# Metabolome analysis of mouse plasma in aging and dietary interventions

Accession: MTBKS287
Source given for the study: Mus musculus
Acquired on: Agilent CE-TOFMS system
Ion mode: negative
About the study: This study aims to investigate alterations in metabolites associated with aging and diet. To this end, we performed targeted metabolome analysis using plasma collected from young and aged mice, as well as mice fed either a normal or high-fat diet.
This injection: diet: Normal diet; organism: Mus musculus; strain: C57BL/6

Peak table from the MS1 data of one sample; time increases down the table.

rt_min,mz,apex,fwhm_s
20.45,121.188,2.8e3,5
20.46,59.891,8.7e3,7
20.46,121.227,2.4e3,4
20.47,92.132,8.7e3,15
20.47,58.723,4.2e3,4
20.49,118.800,1.7e3,3
20.50,118.255,2.1e3,5
20.50,194.984,1.6e3,10
20.52,60.093,1.1e4,129
20.53,119.688,1.3e4,6
20.53,60.202,6.9e3,5
20.54,120.933,2.7e3,11
20.54,61.295,2.1e3,3
20.54,144.991,1.5e3,12
20.55,92.218,3.3e3,8
20.56,120.984,2.6e3,5
20.56,75.980,2.2e3,39
20.57,59.979,1.3e4,15
20.60,61.801,1.5e3,6
20.61,118.673,1.8e3,4
20.62,59.931,8.4e3,6
20.62,121.612,1.7e3,4
20.63,61.308,2.2e3,4
20.64,61.231,2.4e3,8
20.64,123.990,2.0e3,12
20.64,77.024,1.6e3,5
20.66,199.170,3.0e3,12
20.66,61.509,1.9e3,5
20.67,119.771,1.0e4,7
20.67,89.025,1.5e3,29
20.69,60.184,6.9e3,6
20.70,117.991,1.9e3,5
20.70,61.610,1.8e3,4
20.71,60.600,3.7e3,8
20.71,106.022,1.8e3,56
20.71,61.705,1.6e3,7
20.72,59.983,1.3e4,11
20.72,59.896,8.6e3,6
20.72,120.818,2.9e3,5
20.72,60.918,2.7e3,8
20.72,137.044,1.8e3,6
20.74,118.097,2.1e3,4
20.75,118.692,1.8e3,5
20.77,62.032,2.4e3,9
20.77,118.933,1.9e3,5
20.77,121.586,1.8e3,5
20.79,117.984,1.7e3,3
20.79,342.087,1.7e3,18
20.80,59.653,1.5e4,6
20.81,120.409,4.9e3,6
20.81,121.618,1.8e3,4
20.82,194.984,1.6e3,14
20.83,59.671,1.4e4,7
20.83,60.659,3.6e3,5
20.83,118.072,2.0e3,7
20.83,61.573,1.9e3,5
20.83,61.546,1.8e3,7
20.83,62.085,1.5e3,11
20.84,92.448,2.0e3,4
20.85,60.491,4.5e3,6
20.85,118.116,2.2e3,5
20.86,59.979,1.4e4,4
20.86,61.737,1.5e3,5
20.88,77.023,1.6e3,25
20.90,681.036,2.6e3,953
20.91,120.173,8.3e3,14
20.91,58.865,4.3e3,9
20.92,61.368,2.1e3,5
20.92,61.432,1.9e3,5
20.92,180.088,1.6e3,593
20.93,60.564,4.0e3,5
20.93,121.766,1.7e3,5
20.94,59.950,7.8e3,5
20.94,58.714,4.4e3,4
20.94,307.119,3.4e3,18
20.94,75.980,1.7e3,9
20.94,106.021,1.6e3,9
20.94,696.035,1.5e3,14
20.95,119.962,7.5e3,5
20.95,60.446,4.3e3,4
20.95,118.432,2.0e3,6
20.96,120.651,3.4e3,3
20.98,59.983,1.3e4,12
20.98,92.133,8.5e3,7
20.99,134.048,2.3e3,6
20.99,124.035,1.7e3,9
21.00,118.356,2.2e3,9
21.00,118.173,2.2e3,9
21.00,61.893,1.6e3,5
21.01,61.090,3.2e3,15
21.01,60.963,2.6e3,11
21.01,118.927,1.9e3,7
21.01,121.791,1.6e3,7
21.02,60.374,5.2e3,5
21.02,60.863,2.9e3,6
21.03,92.526,1.6e3,4
21.04,120.447,4.4e3,5
21.04,120.690,3.4e3,11
21.05,134.044,2.6e3,70
21.06,121.381,2.1e3,7
21.06,91.036,2.1e3,14
21.08,61.756,1.6e3,9
21.09,60.148,7.7e3,6
21.09,60.845,2.8e3,3
21.09,61.208,2.4e3,7
21.10,682.020,2.3e3,62
21.11,58.919,4.1e3,5
21.11,194.989,1.6e3,13
21.13,121.676,1.6e3,5
21.14,123.994,2.1e3,17
21.15,61.094,3.4e3,7
21.16,121.362,2.1e3,5
21.18,92.147,8.0e3,13
21.18,118.552,2.1e3,5
21.19,120.173,8.2e3,11
21.19,61.948,1.5e3,7
21.20,77.997,3.2e3,66
21.21,60.166,7.2e3,7
21.22,60.220,6.4e3,4
21.22,61.090,3.3e3,10
21.24,94.018,3.7e3,10
21.26,59.869,9.3e3,6
21.26,58.740,4.3e3,5
21.26,121.278,2.3e3,7
21.28,60.265,6.1e3,4
21.28,60.455,4.4e3,6
21.28,58.615,3.9e3,11
21.29,121.548,1.9e3,8
21.29,118.679,1.8e3,12
21.29,61.655,1.8e3,10
21.30,92.162,7.7e3,7
21.30,94.015,3.7e3,3
21.31,118.394,2.1e3,3
21.32,92.191,4.0e3,25
21.32,75.981,1.9e3,22
21.32,61.806,1.5e3,9
21.32,155.004,1.5e3,24
21.33,58.856,4.3e3,7
21.33,118.350,2.1e3,3
21.33,121.817,1.6e3,3
21.34,60.184,7.1e3,31
21.34,120.869,3.0e3,5
21.34,121.778,1.7e3,8
21.35,61.609,1.7e3,7
21.37,61.431,2.0e3,9
21.39,59.983,1.4e4,15
21.40,120.173,8.4e3,28
21.40,120.881,2.9e3,5
21.40,60.954,2.6e3,6
21.40,121.355,2.2e3,5
21.40,121.676,1.7e3,10
21.40,106.022,1.6e3,4
21.42,58.941,4.8e3,6
21.43,137.047,2.0e3,62
21.43,144.996,1.5e3,15
21.44,120.211,6.8e3,6
21.44,60.709,3.4e3,10
21.44,61.632,1.7e3,6
21.45,58.820,4.5e3,5
21.45,120.510,4.2e3,5
21.45,121.387,2.1e3,7
21.45,61.340,2.0e3,4
21.47,60.786,3.1e3,5
21.47,61.577,1.8e3,8
21.47,92.559,1.5e3,7
21.48,60.184,7.1e3,14
21.48,121.420,2.0e3,9
21.48,118.009,1.9e3,5
21.48,121.592,1.8e3,5
21.49,134.047,2.1e3,13
21.50,59.983,1.3e4,4
21.50,120.358,5.3e3,5
21.50,118.299,2.2e3,5
21.50,118.927,2.2e3,15
21.50,75.980,2.0e3,21
21.53,61.710,1.5e3,7
21.54,121.715,1.7e3,7
21.54,106.025,1.7e3,7
21.55,62.028,2.5e3,6
21.58,118.660,1.9e3,8
21.59,60.455,4.4e3,5
21.59,61.573,1.7e3,7
21.60,59.982,1.4e4,17
21.60,121.201,2.5e3,5
21.61,60.559,4.0e3,5
21.61,118.648,1.8e3,6
21.62,121.253,2.5e3,7
21.62,118.388,2.0e3,4
21.63,60.836,2.8e3,9
21.63,61.463,2.0e3,3
21.63,61.491,1.8e3,9
21.64,60.609,3.7e3,5
21.64,123.993,2.0e3,4
21.64,61.696,1.6e3,7
21.65,60.591,3.7e3,5
21.67,59.950,7.8e3,5
21.67,92.314,2.7e3,6
21.67,92.336,2.6e3,8
21.67,118.927,1.9e3,8
21.68,92.364,2.3e3,6
21.68,121.682,1.7e3,10
21.68,696.025,1.5e3,9
21.70,120.536,4.1e3,11
21.71,58.736,4.3e3,5
21.71,120.613,3.7e3,7
21.71,60.709,3.3e3,7
21.71,61.509,2.0e3,4
21.72,118.832,1.7e3,6
21.73,58.941,4.7e3,5
21.73,118.116,2.0e3,4
21.74,58.865,4.3e3,10
21.75,61.473,1.8e3,7
21.77,92.132,8.3e3,9
21.77,60.206,6.7e3,5
21.77,61.108,3.3e3,8
21.77,120.907,2.6e3,6
21.77,120.977,2.6e3,5
21.77,134.044,2.3e3,20
21.77,61.281,2.2e3,5
21.77,118.059,2.1e3,5
21.77,118.964,1.9e3,5
21.78,121.381,2.1e3,4
21.79,60.184,7.2e3,11
21.79,61.090,3.2e3,4
21.79,118.717,1.8e3,7
21.81,94.018,3.3e3,11
21.83,61.856,1.5e3,6
21.85,121.143,3.0e3,4
21.85,123.989,1.9e3,5
21.85,121.727,1.6e3,7
21.85,144.991,1.6e3,8
21.87,106.021,1.6e3,22
21.88,60.329,5.3e3,4
21.88,60.849,2.8e3,6
21.88,61.696,1.6e3,4
21.88,124.039,1.5e3,5
21.89,60.500,4.4e3,10
21.89,61.655,1.6e3,4
21.90,60.129,9.1e3,6
21.90,60.876,2.8e3,10
21.91,60.758,3.2e3,5
21.91,118.603,1.9e3,5
21.92,60.166,7.4e3,17
21.92,58.794,4.5e3,5
21.92,121.694,1.7e3,5
21.94,194.989,1.6e3,29
21.94,61.829,1.5e3,7
21.98,60.781,3.0e3,9
21.98,121.143,3.0e3,6
21.98,89.021,1.6e3,8
21.99,59.982,1.3e4,7
22.00,119.650,1.6e4,6
22.00,120.702,3.3e3,5
22.00,77.997,3.0e3,53
22.00,61.701,1.5e3,5
22.01,120.190,7.9e3,6
22.01,118.514,2.1e3,5
22.01,61.445,1.9e3,7
22.01,137.048,1.6e3,15
22.02,92.548,1.5e3,13
22.03,121.868,1.5e3,6
22.04,58.749,4.3e3,7
22.04,121.342,2.2e3,9
22.06,119.809,9.5e3,5
22.06,60.148,7.9e3,5
22.06,119.937,7.4e3,9
22.06,120.281,5.8e3,7
22.06,58.901,4.3e3,5
22.06,106.025,1.8e3,7
22.07,60.166,7.1e3,5
22.07,119.988,7.0e3,5
22.07,118.477,2.1e3,5
22.08,62.032,2.6e3,9
22.08,118.679,1.9e3,4
22.10,60.247,6.3e3,7
22.10,61.094,3.1e3,5
22.10,92.408,2.1e3,5
22.11,60.736,3.2e3,8
22.12,60.184,7.1e3,25
22.12,60.428,4.6e3,9
22.13,682.031,1.9e3,5
22.13,62.104,1.5e3,8
22.14,58.789,4.2e3,5
22.16,61.117,2.8e3,7
22.16,61.345,2.1e3,5
22.16,118.565,1.9e3,10
22.16,118.711,1.8e3,6
22.17,59.982,1.4e4,11
22.17,121.227,2.5e3,6
22.18,60.410,4.8e3,13
22.19,58.811,4.3e3,11
22.19,120.932,2.8e3,6
22.20,58.557,3.0e3,3
22.21,120.626,3.6e3,11
22.21,134.044,2.4e3,17
22.21,118.274,2.1e3,5
22.23,121.381,2.1e3,5
22.24,120.383,4.8e3,5
22.24,58.937,4.7e3,4
22.24,118.971,1.8e3,7
22.26,61.336,2.2e3,7
22.27,118.691,1.9e3,5
22.28,120.319,5.8e3,5
22.28,134.047,2.2e3,8
22.29,60.500,4.3e3,6
22.29,60.654,3.7e3,7
22.29,92.314,2.6e3,6
22.31,120.173,8.3e3,14
22.31,58.874,4.3e3,4
22.31,61.504,1.8e3,5
22.31,61.682,1.6e3,9
22.32,62.031,2.6e3,4
22.33,59.783,1.1e4,8
22.33,60.117,9.3e3,5
22.33,60.143,7.5e3,4
22.34,60.428,4.5e3,5
22.34,92.425,2.0e3,5
22.34,118.066,2.0e3,6
22.34,121.567,1.8e3,8
22.34,61.810,1.5e3,7
22.34,92.588,1.5e3,10
22.36,94.015,3.9e3,35
22.36,92.336,2.5e3,5
22.37,120.670,3.3e3,5
22.37,120.919,2.8e3,5
22.37,89.024,1.5e3,15
22.38,119.847,8.8e3,5
22.38,123.990,1.8e3,4
22.38,121.688,1.8e3,4
22.38,121.663,1.7e3,6
22.38,124.039,1.6e3,7
22.38,96.973,1.5e3,54
22.39,120.881,2.8e3,4
22.39,121.817,1.6e3,11
22.41,58.892,4.1e3,5
22.41,60.672,3.5e3,8
22.41,61.532,1.7e3,7
22.42,60.378,4.9e3,6
22.42,120.575,4.0e3,7
22.43,60.207,6.6e3,5
22.43,92.314,2.7e3,7
22.43,123.994,1.9e3,19
22.43,92.504,1.7e3,13
22.43,61.815,1.5e3,4
22.43,137.043,1.5e3,4
22.45,92.132,8.4e3,33
22.46,60.591,3.7e3,4
22.46,120.830,2.9e3,9
22.46,60.895,2.6e3,5
22.46,75.981,2.4e3,51
22.46,61.308,2.3e3,5
22.47,120.409,4.8e3,4
22.47,120.984,2.6e3,3
22.47,118.375,2.1e3,11
22.47,194.984,1.7e3,9
22.47,61.619,1.6e3,8
22.49,62.067,1.6e3,5
22.49,61.847,1.5e3,7
22.51,59.742,1.2e4,5
22.51,60.342,5.2e3,8
22.51,121.175,2.7e3,6
22.51,118.717,1.8e3,5
22.52,61.090,3.4e3,17
22.53,92.403,2.1e3,5
22.55,120.837,3.0e3,4
22.55,92.453,2.0e3,6
22.56,60.184,6.9e3,3
22.56,121.240,2.3e3,9
22.57,59.941,7.7e3,5
22.57,118.933,1.9e3,5
22.57,144.991,1.7e3,25
22.59,60.487,4.1e3,11
22.59,60.795,3.0e3,10
22.59,60.827,2.8e3,3
22.59,61.122,2.7e3,5
22.59,118.223,2.2e3,3
22.60,120.715,3.2e3,6
22.60,682.023,2.0e3,27
22.62,121.342,2.1e3,5
22.63,58.937,4.7e3,4
22.63,61.445,1.8e3,4
22.63,137.048,1.7e3,50
22.65,58.713,4.4e3,13
22.65,62.028,2.6e3,15
22.65,118.704,1.8e3,6
22.65,58.466,1.7e3,4
22.66,118.767,1.7e3,4
22.66,124.040,1.5e3,17
22.67,60.872,2.7e3,5
22.67,121.406,2.1e3,21
22.68,58.972,4.5e3,7
22.68,92.191,3.8e3,20
22.68,94.016,3.5e3,17
22.68,118.679,1.8e3,9
22.68,144.996,1.6e3,22
22.68,75.983,1.5e3,5
22.69,119.732,1.2e4,9
22.69,60.184,6.8e3,7
22.69,120.275,6.0e3,9
22.69,58.919,4.1e3,6
